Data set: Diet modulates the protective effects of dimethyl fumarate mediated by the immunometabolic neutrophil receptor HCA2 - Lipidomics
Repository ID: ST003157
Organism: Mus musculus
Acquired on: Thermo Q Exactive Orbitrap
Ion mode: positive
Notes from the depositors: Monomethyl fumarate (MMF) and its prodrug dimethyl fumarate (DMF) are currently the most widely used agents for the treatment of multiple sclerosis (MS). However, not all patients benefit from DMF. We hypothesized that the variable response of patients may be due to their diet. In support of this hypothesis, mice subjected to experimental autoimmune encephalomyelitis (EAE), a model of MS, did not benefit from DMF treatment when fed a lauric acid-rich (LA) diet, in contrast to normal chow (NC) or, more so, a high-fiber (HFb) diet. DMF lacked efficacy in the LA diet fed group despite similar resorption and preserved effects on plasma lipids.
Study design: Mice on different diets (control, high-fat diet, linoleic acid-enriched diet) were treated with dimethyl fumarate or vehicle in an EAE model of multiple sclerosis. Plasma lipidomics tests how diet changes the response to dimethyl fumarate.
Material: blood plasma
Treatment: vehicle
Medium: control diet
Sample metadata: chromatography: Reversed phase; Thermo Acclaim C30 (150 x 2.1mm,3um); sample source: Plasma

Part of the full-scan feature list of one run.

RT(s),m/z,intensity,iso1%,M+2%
1187,1747.4711,5.7e6,103,-
1187,1879.4765,5.2e6,-,-
1187,1823.5060,4.4e6,-,-
1187,1797.4864,3.9e6,127,-
1187,1853.4576,3.6e6,-,-
1187,991.7134,3.3e6,96,77
1187,1697.4568,2.7e6,140,-
1187,1848.5075,2.5e6,-,-
1187,1874.5247,2.3e6,-,-
1187,1012.8072,2.3e6,71,-
1187,1011.8089,1.5e6,-,-
1187,1929.4880,1.5e6,69,-
1187,1847.5113,1.3e6,-,-
1187,1043.7273,1.2e6,-,-
1187,990.8082,1.0e6,-,-
1187,886.7642,9.5e5,-,-
1187,955.7636,7.1e5,-,-
1187,801.6918,5.5e5,-,-
1187,788.6130,5.4e5,-,-
1187,1899.5302,4.6e5,-,-
1190,621.4868,4.6e6,40,-
1190,892.6859,3.3e6,-,-
1190,844.6534,1.0e6,60,-
1190,1079.6707,1.0e6,-,-
1190,892.7931,7.8e5,-,-
1190,984.6820,5.1e5,-,-
1190,256.2987,4.4e5,-,-
1192,571.4709,6.0e6,36,-
1192,827.7119,4.6e6,62,18
1192,545.4555,1.8e6,20,-
1195,882.7532,1.0e7,-,-
1195,917.6967,9.1e6,-,-
1195,938.7938,6.4e6,53,-
1195,897.8647,4.7e6,-,-
1195,914.7781,3.3e6,56,-
1195,888.7656,2.9e6,52,-
1195,780.7069,1.2e6,47,-
1195,959.6834,9.7e5,-,-
1198,1723.4710,5.8e6,123,-
1198,870.6849,4.3e6,63,-
